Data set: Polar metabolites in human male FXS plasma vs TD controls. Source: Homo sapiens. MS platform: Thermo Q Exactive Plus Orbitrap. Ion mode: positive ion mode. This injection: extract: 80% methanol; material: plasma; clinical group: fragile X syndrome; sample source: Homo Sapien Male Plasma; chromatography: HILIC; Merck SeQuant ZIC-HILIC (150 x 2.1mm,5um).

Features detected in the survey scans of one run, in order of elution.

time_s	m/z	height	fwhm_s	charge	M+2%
553	138.066	5.6e4	11	-	-
554	194.085	2.1e5	39	-	-
554	966.885	9.4e4	29	-	-
554	170.092	6.7e4	36	-	-
554	191.102	6.6e4	10	-	-
554	173.092	5.8e4	50	-	-
556	316.190	2.0e5	12	-	-
556	195.106	1.6e5	82	-	-
556	571.068	1.4e5	10	-	-
556	231.061	7.8e4	7	-	-
556	189.123	7.4e4	53	-	-
556	154.097	6.5e4	50	-	-
556	171.076	5.9e4	13	-	-
556	249.144	5.3e4	13	-	-
557	156.077	4.4e5	77	-	-
557	231.134	9.9e4	65	-	-
557	320.034	9.4e4	20	-	-
557	72.045	7.2e4	30	-	-
557	142.134	6.1e4	38	-	-
557	188.139	5.0e4	23	-	-
559	263.013	4.4e5	12	-	-
559	249.045	1.6e5	12	-	-
559	869.946	1.2e5	13	-	-
559	285.021	9.6e4	12	-	-
559	304.026	8.5e4	9	-	-
559	136.087	7.2e4	53	-	-
559	184.108	5.9e4	32	-	-
559	225.144	5.2e4	12	-	-
560	339.037	7.7e4	13	-	-
560	101.108	6.9e4	56	-	-
560	915.468	6.8e4	19	-	-
560	320.004	6.7e4	9	-	-
560	151.983	6.5e4	7	-	-
560	120.081	4.5e4	12	-	-
562	129.139	9.2e4	29	-	-
562	119.085	7.9e4	36	-	-
562	152.070	7.6e4	55	-	-
562	105.106	7.5e4	33	-	-
562	960.713	7.4e4	9	-	-
562	284.995	7.3e4	9	-	-
